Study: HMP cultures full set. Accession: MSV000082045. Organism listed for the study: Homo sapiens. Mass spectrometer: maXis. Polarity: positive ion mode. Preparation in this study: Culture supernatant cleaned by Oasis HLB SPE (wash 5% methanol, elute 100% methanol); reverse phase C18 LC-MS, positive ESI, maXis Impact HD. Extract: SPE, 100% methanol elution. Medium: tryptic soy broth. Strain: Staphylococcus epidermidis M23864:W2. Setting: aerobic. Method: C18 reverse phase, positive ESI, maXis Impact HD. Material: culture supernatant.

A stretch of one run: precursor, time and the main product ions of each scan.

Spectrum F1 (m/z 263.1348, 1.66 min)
84.027 / 7; 84.061 / 19; 86.077 / 56; 91.035 / 9; 98.039 / 8; 101.088 / 6; 103.032 / 7; 115.062 / 6; 116.048 / 90; 117.048 / 7; 120.059 / 100; 121.059 / 21; 129.079 / 5; 130.027 / 8; 136.054 / 5; 147.089 / 14; 157.106 / 69; 158.109 / 8; 171.081 / 5; 175.059 / 6; 183.121 / 12; 195.078 / 6; 226.121 / 6; 244.127 / 36; 245.057 / 9; 245.133 / 12; 247.074 / 5; 251.036 / 7

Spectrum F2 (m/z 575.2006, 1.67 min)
84.027 / 5; 86.076 / 4; 101.047 / 5; 102.035 / 4; 115.065 / 4; 116.045 / 4; 120.058 / 23; 121.060 / 4; 126.032 / 5; 147.047 / 5; 198.092 / 9; 199.038 / 5; 216.060 / 6; 217.051 / 9; 217.100 / 30; 218.107 / 4; 226.084 / 10; 227.069 / 5; 244.093 / 41; 245.092 / 42; 313.100 / 4; 314.089 / 6; 331.113 / 35; 332.104 / 7; 428.152 / 32; 429.157 / 10; 573.202 / 7; 575.199 / 100

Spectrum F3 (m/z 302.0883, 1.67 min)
84.020 / 2; 86.071 / 10; 102.027 / 2; 115.056 / 1; 116.042 / 8; 118.035 / 1; 120.047 / 1; 125.040 / 2; 130.034 / 1; 132.050 / 1; 146.026 / 3; 157.100 / 5; 159.054 / 2; 169.039 / 1; 170.021 / 1; 185.051 / 1; 185.087 / 3; 188.030 / 13; 189.030 / 1; 192.046 / 1; 203.062 / 3; 205.024 / 1; 205.054 / 27; 206.052 / 1; 231.052 / 1; 245.022 / 1; 256.091 / 2; 302.088 / 100

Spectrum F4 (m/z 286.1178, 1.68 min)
84.020 / 6; 84.056 / 5; 86.072 / 35; 106.022 / 5; 110.042 / 10; 116.041 / 100; 117.044 / 12; 120.051 / 3; 129.071 / 5; 130.019 / 6; 143.084 / 49; 144.088 / 6; 152.035 / 2; 156.039 / 8; 157.060 / 3; 171.074 / 17; 172.075 / 4; 199.033 / 3; 207.080 / 2; 211.074 / 4; 217.089 / 4; 235.067 / 5; 245.077 / 4

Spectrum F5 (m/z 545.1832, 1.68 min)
86.071 / 13; 130.019 / 7; 147.042 / 16; 171.039 / 3; 173.090 / 3; 189.048 / 4; 201.079 / 2; 226.073 / 5; 227.054 / 3; 230.064 / 3; 244.078 / 100; 245.083 / 8; 246.078 / 2; 284.103 / 6; 300.100 / 3; 329.116 / 3; 345.108 / 15; 357.141 / 7; 399.147 / 3; 543.171 / 3; 545.183 / 8

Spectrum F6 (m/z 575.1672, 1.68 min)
86.073 / 7; 115.056 / 4; 116.042 / 4; 120.051 / 29; 121.053 / 5; 147.043 / 5; 187.064 / 3; 198.079 / 5; 199.029 / 3; 215.053 / 4; 216.048 / 4; 217.036 / 8; 217.088 / 22; 226.071 / 21; 227.073 / 3; 244.080 / 46; 245.026 / 3; 245.079 / 34; 246.076 / 5; 314.068 / 4; 331.095 / 31; 332.098 / 6; 357.136 / 4; 428.127 / 32; 429.131 / 6; 470.149 / 4; 573.166 / 5; 575.164 / 100

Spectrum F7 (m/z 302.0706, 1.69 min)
84.015 / 3; 86.067 / 10; 102.025 / 1; 115.050 / 1; 116.035 / 8; 117.037 / 1; 120.041 / 1; 125.033 / 2; 130.027 / 1; 132.063 / 1; 142.021 / 1; 144.038 / 1; 146.017 / 2; 157.088 / 7; 159.046 / 2; 170.012 / 1; 185.077 / 2; 188.019 / 15; 189.017 / 1; 192.027 / 2; 203.048 / 3; 205.042 / 23; 206.044 / 2; 227.004 / 1; 231.037 / 3; 245.009 / 1; 256.074 / 4; 302.071 / 100

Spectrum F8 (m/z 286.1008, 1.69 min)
84.015 / 8; 86.067 / 39; 88.009 / 2; 110.037 / 7; 115.050 / 3; 116.035 / 100; 117.031 / 3; 120.043 / 9; 129.063 / 6; 130.006 / 4; 143.076 / 53; 144.084 / 5; 154.001 / 2; 156.035 / 3; 157.052 / 3; 171.066 / 10; 172.067 / 2; 188.019 / 3; 210.105 / 2; 211.062 / 2; 257.076 / 3

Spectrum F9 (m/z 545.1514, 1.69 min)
86.067 / 12; 130.010 / 6; 147.034 / 12; 171.028 / 4; 189.038 / 4; 211.087 / 2; 226.062 / 2; 227.042 / 2; 244.064 / 100; 245.067 / 16; 247.057 / 3; 284.086 / 3; 300.080 / 4; 329.096 / 2; 345.086 / 10; 357.120 / 8; 399.121 / 3; 543.140 / 4; 545.153 / 9

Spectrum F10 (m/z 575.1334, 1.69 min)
84.050 / 5; 86.067 / 11; 102.022 / 7; 120.043 / 35; 121.046 / 5; 126.019 / 6; 130.016 / 4; 147.034 / 9; 181.010 / 5; 199.014 / 5; 216.039 / 12; 217.024 / 10; 217.075 / 25; 218.076 / 5; 226.057 / 22; 234.043 / 6; 244.064 / 51; 245.062 / 50; 246.064 / 7; 314.053 / 7; 331.075 / 42; 332.079 / 6; 428.105 / 35; 429.103 / 13; 470.116 / 10; 541.148 / 4; 573.139 / 6; 575.134 / 100

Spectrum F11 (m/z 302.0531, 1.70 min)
84.010 / 5; 84.046 / 1; 86.062 / 21; 102.016 / 2; 110.035 / 2; 115.040 / 1; 116.029 / 8; 117.024 / 1; 125.029 / 2; 129.056 / 1; 130.018 / 1; 132.056 / 2; 144.032 / 2; 145.035 / 1; 146.011 / 2; 157.079 / 13; 158.084 / 1; 159.038 / 3; 170.005 / 2; 185.066 / 6; 186.069 / 2; 188.007 / 15; 192.018 / 1; 203.033 / 3; 205.030 / 17; 231.023 / 4; 245.000 / 2; 302.054 / 100

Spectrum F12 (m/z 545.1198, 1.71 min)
84.007 / 2; 86.061 / 21; 116.026 / 3; 129.057 / 3; 130.005 / 4; 141.016 / 2; 147.026 / 12; 159.022 / 2; 161.035 / 3; 171.016 / 4; 183.090 / 2; 187.004 / 5; 189.025 / 4; 226.045 / 3; 227.029 / 4; 230.034 / 2; 244.050 / 100; 245.051 / 11; 247.050 / 4; 272.073 / 3; 298.082 / 3; 300.059 / 15; 345.065 / 10; 357.099 / 6; 399.097 / 5; 543.102 / 5; 545.118 / 7

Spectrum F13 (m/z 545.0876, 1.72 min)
86.057 / 47; 102.009 / 7; 116.021 / 4; 129.995 / 8; 141.006 / 6; 147.017 / 18; 148.001 / 7; 159.011 / 11; 161.026 / 5; 186.997 / 18; 213.079 / 6; 229.070 / 6; 244.035 / 100; 245.039 / 16; 247.034 / 28; 272.056 / 7; 284.050 / 6; 286.033 / 4; 300.042 / 40; 301.049 / 6; 302.055 / 5; 345.050 / 7; 357.081 / 9; 360.080 / 5; 371.089 / 6; 399.073 / 20; 400.070 / 5; 545.088 / 8

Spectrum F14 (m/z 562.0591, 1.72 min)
86.056 / 53; 128.052 / 13; 129.051 / 8; 133.007 / 9; 142.065 / 13; 152.044 / 9; 173.060 / 36; 187.036 / 10; 187.070 / 24; 197.052 / 46; 201.045 / 15; 213.039 / 26; 215.020 / 34; 215.057 / 43; 216.021 / 8; 216.059 / 12; 248.977 / 39; 296.084 / 59; 297.086 / 13; 314.086 / 10; 330.005 / 9; 348.008 / 80; 402.087 / 11; 429.071 / 40; 431.013 / 7; 449.020 / 22; 544.053 / 14; 562.061 / 100

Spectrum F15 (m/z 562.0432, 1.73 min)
86.053 / 64; 128.050 / 9; 133.002 / 6; 133.986 / 11; 142.062 / 11; 173.055 / 46; 187.029 / 15; 187.066 / 29; 188.971 / 9; 197.046 / 43; 201.039 / 18; 213.032 / 11; 215.012 / 42; 215.049 / 67; 230.964 / 7; 248.970 / 39; 296.076 / 81; 297.076 / 16; 314.077 / 15; 316.020 / 11; 347.998 / 92; 348.999 / 11; 429.060 / 40; 430.065 / 9; 431.007 / 6; 449.002 / 28; 544.040 / 14; 562.043 / 100

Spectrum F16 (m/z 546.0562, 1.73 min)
84.004 / 6; 86.054 / 100; 87.058 / 7; 102.008 / 13; 129.994 / 8; 141.005 / 23; 147.012 / 18; 147.997 / 15; 159.008 / 34; 185.086 / 10; 186.992 / 47; 213.071 / 12; 244.028 / 87; 245.028 / 6; 247.026 / 58; 248.031 / 7; 272.049 / 14; 300.032 / 99; 301.037 / 13; 302.039 / 6; 345.039 / 7; 360.063 / 12; 371.076 / 22; 399.060 / 52; 400.065 / 12; 543.054 / 17; 543.564 / 6; 546.051 / 10

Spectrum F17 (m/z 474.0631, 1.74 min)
84.001 / 16; 86.052 / 18; 102.007 / 29; 127.030 / 12; 132.043 / 16; 141.040 / 15; 169.026 / 19; 180.986 / 12; 186.045 / 13; 197.008 / 17; 198.987 / 16; 214.031 / 100; 215.032 / 14; 216.007 / 12; 229.058 / 22; 243.031 / 88; 243.995 / 20; 244.033 / 13; 261.037 / 48; 298.021 / 19; 315.036 / 13; 326.004 / 24; 343.019 / 69; 358.011 / 11; 375.034 / 32; 376.030 / 19; 411.058 / 18; 474.063 / 23

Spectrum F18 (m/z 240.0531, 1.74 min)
80.997 / 10; 82.974 / 13; 86.054 / 100; 87.054 / 15; 98.049 / 11; 110.018 / 98; 111.025 / 13; 116.019 / 14; 121.951 / 10; 129.996 / 16; 136.010 / 9; 138.005 / 14; 156.020 / 13; 157.953 / 16; 162.989 / 10; 165.007 / 12; 171.921 / 12; 178.972 / 10; 188.985 / 11; 191.060 / 13; 191.950 / 23; 203.976 / 12; 216.830 / 9; 219.992 / 14; 220.045 / 10; 223.058 / 29; 225.034 / 15; 234.021 / 10

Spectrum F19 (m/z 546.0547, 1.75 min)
84.002 / 7; 86.054 / 79; 102.005 / 11; 129.989 / 7; 141.002 / 11; 147.011 / 9; 147.996 / 21; 159.008 / 25; 185.085 / 8; 186.992 / 32; 213.071 / 13; 244.028 / 45; 247.026 / 57; 248.031 / 6; 272.047 / 15; 300.032 / 100; 301.036 / 11; 345.032 / 5; 357.067 / 4; 360.065 / 16; 371.076 / 18; 372.080 / 4; 399.060 / 42; 400.062 / 9; 528.053 / 6; 543.061 / 12; 544.064 / 5; 546.049 / 8

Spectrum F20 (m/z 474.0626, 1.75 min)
84.001 / 11; 86.054 / 36; 102.009 / 22; 116.018 / 9; 127.028 / 10; 129.991 / 16; 132.044 / 18; 156.992 / 10; 169.026 / 20; 186.045 / 13; 197.009 / 17; 197.046 / 12; 214.029 / 100; 243.033 / 80; 243.992 / 33; 244.034 / 17; 261.038 / 45; 315.037 / 9; 326.000 / 21; 343.021 / 86; 344.020 / 20; 358.015 / 15; 375.033 / 30; 376.036 / 8; 411.056 / 16; 439.036 / 13; 456.063 / 11; 457.051 / 17

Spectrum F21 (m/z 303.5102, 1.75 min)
84.002 / 29; 84.038 / 6; 86.054 / 100; 102.007 / 26; 118.028 / 7; 120.027 / 9; 130.007 / 5; 132.044 / 13; 140.009 / 6; 141.008 / 8; 157.065 / 31; 159.023 / 7; 167.007 / 5; 180.979 / 6; 185.011 / 12; 185.052 / 12; 187.988 / 9; 192.003 / 13; 203.015 / 28; 204.022 / 9; 205.011 / 11; 212.998 / 8; 216.988 / 9; 225.993 / 10; 231.002 / 31; 243.991 / 10; 244.974 / 12; 272.022 / 6

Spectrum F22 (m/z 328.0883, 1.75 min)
83.019 / 3; 84.041 / 3; 84.998 / 8; 86.054 / 62; 87.058 / 11; 110.019 / 4; 113.055 / 4; 114.038 / 4; 116.018 / 100; 117.019 / 5; 120.012 / 7; 129.046 / 14; 130.022 / 5; 141.039 / 11; 144.000 / 5; 145.924 / 3; 185.086 / 91; 186.088 / 11; 211.020 / 16; 211.057 / 5; 212.027 / 4; 213.070 / 53; 229.062 / 9; 230.049 / 4; 244.920 / 4; 284.047 / 3; 312.026 / 11; 326.072 / 6

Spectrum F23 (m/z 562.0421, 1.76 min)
86.053 / 34; 133.985 / 6; 173.055 / 35; 187.031 / 8; 187.065 / 21; 197.044 / 38; 198.049 / 5; 201.038 / 18; 215.012 / 35; 215.049 / 50; 216.017 / 5; 216.051 / 8; 230.963 / 4; 245.013 / 5; 248.968 / 35; 268.091 / 4; 296.075 / 79; 297.079 / 11; 314.078 / 15; 316.021 / 7; 347.997 / 78; 349.001 / 13; 429.060 / 32; 430.063 / 5; 449.005 / 23; 450.006 / 5; 544.039 / 12; 562.041 / 100

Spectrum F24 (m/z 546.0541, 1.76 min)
84.003 / 4; 86.054 / 83; 102.007 / 6; 129.990 / 11; 141.005 / 17; 147.012 / 8; 147.996 / 11; 159.007 / 16; 185.088 / 12; 186.992 / 44; 187.994 / 6; 213.068 / 17; 244.027 / 53; 245.030 / 7; 247.026 / 70; 248.030 / 6; 272.049 / 18; 300.032 / 100; 301.035 / 19; 345.033 / 6; 360.068 / 13; 371.081 / 12; 399.061 / 55; 400.065 / 6; 543.055 / 15; 543.564 / 7; 544.065 / 5; 546.056 / 8

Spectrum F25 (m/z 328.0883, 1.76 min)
84.001 / 2; 84.040 / 2; 84.997 / 3; 86.054 / 60; 102.007 / 3; 113.057 / 3; 116.017 / 100; 117.018 / 7; 129.046 / 4; 141.040 / 10; 144.006 / 2; 169.023 / 2; 185.086 / 100; 186.091 / 12; 195.030 / 3; 211.019 / 8; 213.071 / 52; 214.074 / 6; 215.051 / 5; 226.916 / 2; 229.058 / 14; 312.021 / 4; 328.093 / 3

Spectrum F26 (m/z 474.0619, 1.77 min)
84.002 / 36; 86.054 / 38; 102.007 / 37; 132.044 / 25; 147.994 / 16; 169.026 / 25; 184.976 / 14; 186.047 / 30; 197.007 / 14; 197.045 / 26; 214.030 / 88; 215.014 / 26; 216.008 / 37; 231.000 / 19; 243.034 / 72; 243.991 / 46; 244.978 / 22; 261.035 / 58; 326.004 / 17; 343.022 / 100; 344.004 / 37; 358.025 / 19; 375.034 / 54; 376.016 / 22; 393.056 / 23; 411.063 / 22; 439.040 / 43; 474.056 / 61

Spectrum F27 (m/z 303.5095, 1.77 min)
84.003 / 37; 86.053 / 100; 87.994 / 8; 101.023 / 10; 102.006 / 9; 113.998 / 9; 116.016 / 8; 120.025 / 10; 129.040 / 13; 132.043 / 22; 140.010 / 16; 157.065 / 15; 158.014 / 8; 167.011 / 12; 167.995 / 8; 180.984 / 9; 185.011 / 12; 200.005 / 11; 203.019 / 63; 205.007 / 15; 216.982 / 11; 231.004 / 60; 231.074 / 8; 244.977 / 13; 249.001 / 11; 257.022 / 11; 262.029 / 8; 276.039 / 10

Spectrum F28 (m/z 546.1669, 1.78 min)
84.020 / 8; 86.072 / 88; 87.075 / 7; 102.027 / 10; 130.018 / 7; 141.033 / 12; 147.043 / 16; 148.027 / 10; 159.041 / 23; 185.124 / 9; 187.030 / 45; 188.034 / 4; 213.115 / 18; 244.078 / 75; 245.076 / 9; 247.079 / 59; 248.081 / 6; 272.104 / 13; 300.095 / 100; 301.095 / 12; 360.141 / 14; 371.155 / 18; 373.095 / 10; 399.143 / 44; 400.145 / 7; 543.172 / 17; 544.170 / 7; 546.171 / 6

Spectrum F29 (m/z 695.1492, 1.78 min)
104.024 / 15; 116.042 / 8; 161.057 / 10; 171.038 / 17; 181.021 / 14; 183.072 / 12; 188.032 / 20; 189.046 / 15; 213.047 / 8; 229.068 / 17; 233.045 / 38; 247.081 / 9; 254.064 / 9; 261.038 / 21; 300.058 / 9; 318.060 / 8; 330.041 / 10; 348.048 / 13; 348.103 / 12; 431.073 / 19; 435.118 / 11; 449.080 / 18; 550.093 / 8; 560.088 / 17; 561.090 / 8; 578.093 / 40; 677.136 / 8; 695.150 / 100

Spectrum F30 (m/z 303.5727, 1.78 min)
76.015 / 11; 84.022 / 62; 84.056 / 23; 86.071 / 100; 87.074 / 18; 102.026 / 22; 112.013 / 13; 116.039 / 13; 124.008 / 27; 125.078 / 13; 130.061 / 9; 140.036 / 18; 146.047 / 11; 157.063 / 12; 157.097 / 18; 158.043 / 10; 158.100 / 10; 159.040 / 11; 167.046 / 13; 171.009 / 12; 200.019 / 11; 203.062 / 46; 205.049 / 13; 217.032 / 13; 231.048 / 19; 232.073 / 16; 235.070 / 9; 245.032 / 13
